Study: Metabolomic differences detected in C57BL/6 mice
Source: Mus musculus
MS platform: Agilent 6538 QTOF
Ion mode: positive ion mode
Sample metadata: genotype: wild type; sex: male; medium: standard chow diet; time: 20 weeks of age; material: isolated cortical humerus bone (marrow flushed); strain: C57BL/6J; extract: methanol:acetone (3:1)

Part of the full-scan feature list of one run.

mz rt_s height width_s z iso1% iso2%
873.544 120 6.7e3 10 1 47 -
474.934 120 4.7e3 26 - - -
472.429 120 3.9e3 22 - - -
558.918 120 3.8e3 11 - - -
256.957 120 3.6e3 23 - - -
643.103 120 3.4e3 18 - - -
151.117 120 3.1e3 19 - - -
626.899 120 2.7e3 19 - - -
834.579 120 2.6e3 18 - - -
311.119 120 2.4e3 11 - - -
762.876 120 2.4e3 8 - - -
359.229 120 2.2e3 18 - - -
814.864 120 2.2e3 23 - - -
694.888 120 2.1e3 10 - - -
303.135 120 1.9e3 26 - - -
878.603 120 1.9e3 22 - - -
823.594 120 1.7e3 15 - - -
926.626 121 8.3e3 37 1 62 -
634.865 121 8.2e3 12 - - -
139.100 121 7.5e3 34 - - -
216.918 121 7.1e3 18 - - -
294.932 121 6.7e3 40 - - -
838.824 121 5.8e3 12 - - -
490.930 121 3.9e3 16 - - -
120.983 121 3.9e3 25 - - -
906.812 121 3.5e3 11 - - -
131.161 121 3.1e3 25 - - -
446.283 121 3.0e3 18 - - -
974.798 121 2.9e3 10 - - -
157.166 121 2.7e3 31 - - -
676.854 121 2.5e3 7 - - -
352.890 121 2.2e3 12 - - -
624.837 121 2.2e3 8 - - -
847.230 121 2.1e3 7 - - -
898.851 121 1.4e3 5 - - -
304.292 123 8.1e3 33 - - -
358.222 123 5.8e3 27 - - -
770.841 123 5.8e3 11 - - -
482.803 123 4.6e3 16 - - -
608.866 123 4.5e3 11 - - -
264.132 123 4.1e3 16 - - -
540.878 123 4.1e3 15 - - -
425.131 123 3.8e3 46 - - -
929.615 123 3.5e3 15 - - -
847.066 123 3.4e3 16 - - -
493.113 123 3.2e3 25 - - -
472.898 123 3.1e3 8 - - -
711.089 123 2.9e3 15 - - -
404.905 123 2.6e3 11 - - -
113.105 123 2.3e3 25 - - -
420.875 123 2.2e3 15 - - -
296.205 123 2.0e3 29 - - -
910.645 123 1.9e3 12 - - -
629.086 123 1.5e3 8 - - -
865.497 124 8.7e3 7 1 50 -
956.637 124 8.7e3 18 1 57 23
597.302 124 8.2e3 18 1 26 -
336.918 124 3.4e3 14 - - -
335.159 124 3.0e3 25 - - -
325.243 124 2.8e3 27 - - -
428.364 124 2.6e3 15 - - -
559.913 124 2.0e3 10 - - -
651.855 126 7.1e3 23 - - -
719.843 126 7.0e3 10 - - -
787.831 126 5.9e3 11 - - -
855.818 126 5.9e3 8 - - -
110.031 126 4.3e3 20 - - -
693.843 126 2.6e3 11 - - -
140.103 126 2.1e3 19 - - -
848.848 126 1.8e3 8 - - -
153.039 127 8.6e3 20 - - -
515.882 127 8.5e3 23 - - -
379.907 127 8.4e3 30 - - -
583.873 127 7.8e3 10 - - -
301.122 127 7.2e3 48 - - -
908.641 127 7.2e3 33 1 62 -
230.245 127 6.9e3 19 - - -
277.118 127 3.7e3 19 - - -
991.793 127 3.3e3 7 - - -
625.854 127 2.9e3 8 - - -
373.239 127 2.9e3 29 - - -
557.874 127 2.8e3 38 - - -
437.867 127 2.5e3 7 - - -
1076.771 127 2.4e3 5 - - -
478.397 127 2.2e3 16 - - -
510.344 127 2.0e3 11 - - -
916.831 127 1.2e3 7 - - -
736.831 128 7.7e3 34 - - -
804.819 128 7.3e3 22 - - -
872.802 128 5.6e3 8 - - -
371.943 128 4.2e3 12 - - -
400.334 128 3.4e3 35 - - -
476.800 128 2.4e3 11 - - -
344.209 128 2.0e3 26 - - -
933.822 128 2.0e3 20 - - -
507.919 128 1.9e3 8 - - -
453.290 128 1.8e3 10 - - -
353.910 128 1.6e3 12 - - -
668.844 130 7.8e3 33 - - -
523.262 130 6.5e3 16 - - -
917.566 130 3.8e3 14 1 58 -
319.169 130 3.5e3 7 - - -
151.121 130 3.5e3 16 - - -
287.961 130 3.3e3 20 - - -
1161.738 130 2.7e3 5 - - -
367.230 130 2.6e3 12 - - -
303.959 130 2.6e3 11 - - -
258.275 130 2.4e3 26 - - -
710.829 130 2.1e3 5 - - -
439.929 130 2.0e3 7 - - -
473.193 131 5.6e3 23 - - -
470.277 131 3.9e3 14 2 67 -
454.394 131 3.1e3 12 - - -
1246.715 131 2.5e3 18 - - -
1331.693 131 2.0e3 20 - - -
109.081 131 1.4e3 7 - - -
609.888 131 1.4e3 8 - - -
753.826 132 7.9e3 30 - - -
453.786 132 7.2e3 14 - - -
889.794 132 6.7e3 29 1 39 -
906.788 132 6.2e3 27 - - -
1042.755 132 4.3e3 29 - - -
1110.741 132 4.2e3 26 - - -
488.321 132 3.7e3 8 - - -
888.573 132 3.7e3 26 - - -
456.918 132 2.7e3 8 - - -
196.128 132 2.6e3 45 - - -
1348.686 132 2.1e3 23 - - -
388.935 132 1.8e3 5 - - -
919.529 132 1.8e3 5 - - -
242.131 132 1.6e3 11 - - -
445.270 132 1.6e3 12 - - -
192.941 134 7.2e3 25 - - -
838.804 134 7.1e3 23 - - -
923.777 134 6.0e3 23 - - -
277.917 134 5.6e3 8 - - -
1059.747 134 4.9e3 22 - - -
957.524 134 4.7e3 23 1 54 -
524.122 134 4.6e3 30 - - -
1229.713 134 3.8e3 15 - - -
116.102 134 3.7e3 12 - - -
182.113 134 3.4e3 50 - - -
127.122 134 2.8e3 16 - - -
467.799 134 2.5e3 26 2 95 -
1297.691 134 2.1e3 19 - - -
488.836 134 2.1e3 8 - - -
133.956 134 1.9e3 12 - - -
386.873 134 1.9e3 14 - - -
318.884 134 1.6e3 10 - - -
1484.651 134 1.6e3 20 - - -
828.772 134 1.6e3 5 - - -
566.855 135 8.6e3 11 - - -
328.917 135 8.1e3 10 - - -
702.831 135 8.1e3 19 - - -
203.046 135 7.1e3 18 - - -
498.868 135 7.0e3 7 - - -
228.155 135 6.8e3 16 - - -
855.792 135 6.8e3 23 - - -
991.761 135 5.5e3 22 - - -
906.515 135 4.9e3 8 1 43 -
222.164 135 4.3e3 12 - - -
1008.772 135 4.3e3 19 - - -
1144.743 135 3.6e3 20 - - -
1212.713 135 3.1e3 25 - - -
184.089 135 3.0e3 30 - - -
974.517 135 2.6e3 7 - - -
1314.680 135 2.5e3 8 - - -
202.175 135 2.1e3 12 - - -
609.098 135 1.9e3 25 - - -
1399.674 135 1.8e3 26 - - -
1433.651 135 1.6e3 8 - - -
760.783 135 1.5e3 11 - - -
396.897 136 8.7e3 23 - - -
429.783 136 5.3e3 30 - - -
909.523 136 5.0e3 27 1 46 -
974.770 136 4.9e3 27 - - -
940.776 136 4.7e3 25 - - -
529.790 136 4.4e3 8 2 53 -
1076.747 136 3.7e3 26 - - -
1093.739 136 3.6e3 18 - - -
537.325 136 3.6e3 10 - - -
232.149 136 3.2e3 35 - - -
273.178 136 3.1e3 7 - - -
475.298 136 2.6e3 38 - - -
442.120 136 2.6e3 25 - - -
1365.672 136 2.2e3 22 - - -
510.100 136 2.0e3 11 - - -
1467.663 136 1.8e3 7 - - -
204.118 136 1.5e3 18 - - -
440.250 138 4.6e3 7 - - -
532.347 138 3.5e3 7 - - -
1195.723 138 3.2e3 27 - - -
492.796 138 3.0e3 14 - - -
379.188 138 2.8e3 15 - - -
574.865 138 2.8e3 19 - - -
200.157 138 2.6e3 25 - - -
1263.706 138 2.6e3 26 - - -
233.056 138 2.5e3 15 - - -
660.094 138 2.3e3 34 - - -
677.081 138 2.2e3 18 - - -
541.113 138 2.2e3 20 - - -
314.187 138 2.1e3 8 - - -
885.806 138 1.5e3 12 - - -
1015.741 138 1.4e3 11 - - -
311.923 139 6.0e3 35 - - -
511.830 139 5.9e3 25 - - -
641.323 139 4.7e3 14 1 40 -
215.139 139 3.4e3 27 - - -
259.086 139 3.0e3 15 - - -
1178.730 139 3.0e3 30 - - -
506.877 139 2.5e3 25 - - -
421.896 139 2.4e3 40 - - -
386.175 139 2.4e3 11 - - -
1000.663 139 1.7e3 15 - - -
821.808 140 7.3e3 30 - - -
200.945 140 5.9e3 23 - - -
872.802 140 5.4e3 19 - - -
345.145 140 5.4e3 19 - - -
518.833 140 4.7e3 27 2 66 -
1025.763 140 4.0e3 19 - - -
625.854 140 2.6e3 8 - - -
710.829 140 2.3e3 7 - - -
961.591 140 2.2e3 11 - - -
659.835 140 2.1e3 12 - - -
479.097 140 1.9e3 30 - - -
590.835 140 1.8e3 23 - - -
510.336 142 5.9e3 8 2 66 -
517.218 142 5.3e3 18 - - -
227.158 142 2.4e3 59 - - -
573.824 142 2.3e3 14 - - -
1382.679 142 2.0e3 11 - - -
743.795 142 2.0e3 19 - - -
845.787 142 1.4e3 8 - - -
482.803 143 6.2e3 11 2 67 -
492.287 143 5.5e3 12 2 49 -
957.782 143 5.2e3 31 - - -
512.326 143 5.1e3 25 - - -
642.847 143 2.8e3 14 - - -
466.318 143 2.7e3 25 - - -
282.271 143 2.6e3 35 - - -
440.148 143 2.6e3 20 - - -
942.626 143 2.5e3 11 - - -
658.817 143 2.1e3 27 - - -
508.131 143 1.9e3 7 - - -
1168.695 143 1.5e3 10 - - -
928.607 145 6.1e3 15 - - -
551.305 145 6.0e3 29 2 56 -
489.813 145 5.9e3 16 2 79 -
127.118 145 3.4e3 34 - - -
752.804 145 2.9e3 5 - - -
567.286 145 2.8e3 19 - - -
268.257 145 2.8e3 40 - - -
1001.550 145 2.5e3 25 - - -
888.777 145 2.4e3 7 - - -
948.770 145 1.8e3 23 - - -
244.937 145 1.7e3 10 - - -
999.761 145 1.5e3 14 - - -
487.829 146 8.7e3 23 2 59 -
953.549 146 3.9e3 29 1 64 -
952.665 146 3.9e3 23 1 47 -
282.277 146 3.1e3 18 - - -
497.315 146 3.1e3 30 - - -
1161.720 146 2.8e3 11 - - -
1092.729 146 2.5e3 20 - - -
561.239 146 2.4e3 14 - - -
861.487 146 2.4e3 16 - - -
490.814 146 2.3e3 11 - - -
132.099 146 2.0e3 25 - - -
482.307 146 1.9e3 10 - - -
1016.761 146 1.7e3 11 - - -
880.609 147 8.1e3 30 1 53 -
465.815 147 5.3e3 27 - - -
352.185 147 4.1e3 12 - - -
1075.722 147 3.0e3 15 - - -
470.247 147 2.8e3 10 - - -
554.863 147 2.6e3 16 - - -
745.408 147 2.5e3 8 - - -
828.772 147 1.4e3 11 - - -
787.802 149 6.8e3 7 - - -
650.816 149 4.9e3 8 - - -
328.198 149 4.1e3 8 - - -
430.880 149 4.0e3 5 - - -
888.760 149 3.6e3 5 - - -
429.862 149 3.4e3 11 - - -
443.283 149 2.9e3 23 - - -
1143.710 149 2.5e3 18 - - -
1279.677 149 2.3e3 11 - - -
175.150 149 2.2e3 25 - - -
310.303 149 2.0e3 11 - - -
887.734 149 1.8e3 5 - - -
931.773 149 1.6e3 11 - - -
396.904 150 7.5e3 15 - - -
871.770 150 4.8e3 11 - - -
156.135 150 4.4e3 37 - - -
735.792 150 4.0e3 5 - - -
786.787 150 4.0e3 14 - - -
1007.739 150 3.9e3 14 1 99 -
939.752 150 3.7e3 12 - - -
276.898 150 3.4e3 20 - - -
514.840 150 3.1e3 7 - - -
1144.725 150 2.9e3 7 - - -
1024.730 150 2.7e3 7 - - -
1109.718 150 2.7e3 25 - - -
1160.703 150 2.6e3 15 - - -
880.785 150 1.5e3 10 - - -
1415.641 150 1.4e3 8 - - -
540.846 151 4.7e3 14 2 65 -
701.808 151 4.5e3 20 - - -
854.774 151 4.4e3 15 - - -
633.823 151 4.3e3 16 - - -
718.798 151 4.2e3 12 - - -
565.837 151 4.2e3 14 - - -
116.102 151 4.1e3 23 - - -
361.878 151 3.2e3 11 - - -
344.887 151 3.2e3 26 - - -
956.749 151 2.8e3 10 - - -
112.072 151 2.4e3 26 - - -
1245.680 151 2.1e3 12 - - -
955.724 151 1.9e3 7 - - -
1296.676 151 1.9e3 11 - - -
1364.654 151 1.7e3 11 - - -
139.104 153 6.8e3 5 - - -
144.977 153 5.0e3 19 - - -
533.840 153 4.2e3 16 2 58 -
412.872 153 4.0e3 27 - - -
922.762 153 3.5e3 16 - - -
990.743 153 3.5e3 18 - - -
1036.632 153 2.8e3 16 - - -
133.956 153 2.6e3 45 - - -
1211.696 153 2.3e3 18 - - -
574.857 153 2.1e3 12 - - -
125.937 153 1.6e3 10 - - -
1313.669 153 1.5e3 14 - - -
532.347 154 7.1e3 8 - - -
480.864 154 4.6e3 27 - - -
523.804 154 4.3e3 5 - - -
769.798 154 4.3e3 27 - - -
837.787 154 4.2e3 19 - - -
973.754 154 3.9e3 20 - - -
512.814 154 3.0e3 18 - - -
1058.733 154 3.0e3 25 - - -
1126.718 154 2.8e3 18 - - -
119.123 154 2.4e3 12 - - -
191.923 154 2.3e3 18 - - -
540.345 155 5.4e3 12 1 57 -
548.850 155 5.2e3 15 - - -
583.873 155 5.1e3 10 - - -
616.830 155 4.3e3 25 - - -
684.822 155 3.9e3 20 - - -
905.769 155 3.7e3 23 - - -
651.855 155 3.6e3 11 - - -
752.804 155 3.6e3 14 - - -
804.819 155 3.6e3 11 - - -
395.886 155 3.5e3 19 - - -
1041.740 155 2.9e3 12 - - -
1024.749 155 2.6e3 10 - - -
489.298 155 2.4e3 25 - - -
296.289 155 2.3e3 41 - - -
1057.715 155 2.2e3 18 - - -
1177.713 155 2.1e3 23 - - -
853.756 155 2.0e3 18 - - -
1245.699 155 1.9e3 5 - - -
930.764 155 1.9e3 12 - - -
1006.719 155 1.8e3 8 - - -
921.748 155 1.8e3 11 - - -
1142.697 155 1.8e3 12 - - -
362.924 157 6.0e3 10 - - -
518.334 157 4.7e3 11 - - -
174.934 157 4.6e3 15 - - -
820.792 157 4.2e3 15 - - -
599.846 157 4.1e3 11 - - -
378.897 157 3.8e3 12 - - -
234.976 157 3.7e3 10 - - -
510.281 157 3.7e3 12 - - -
956.764 157 3.5e3 11 - - -
719.843 157 3.4e3 10 - - -
972.633 157 3.1e3 20 - - -
461.188 157 2.8e3 12 - - -
939.774 157 2.8e3 7 - - -
327.896 157 2.6e3 26 - - -
726.811 157 2.4e3 11 - - -
524.273 157 2.4e3 10 - - -
336.918 157 2.3e3 10 - - -
989.731 157 2.2e3 14 - - -
947.747 157 2.0e3 11 - - -
1261.675 157 2.0e3 7 - - -
202.175 157 1.9e3 23 - - -
862.778 157 1.9e3 8 - - -
114.088 157 1.7e3 11 - - -
204.118 157 1.7e3 16 - - -
160.127 158 7.4e3 8 - - -
505.797 158 7.2e3 15 - - -
131.959 158 6.8e3 31 - - -
430.908 158 6.2e3 11 - - -
446.879 158 4.7e3 11 - - -
573.315 158 4.2e3 30 - - -
888.780 158 4.0e3 8 - - -
555.232 158 3.8e3 18 - - -
735.821 158 3.6e3 7 - - -
454.164 158 3.5e3 7 - - -
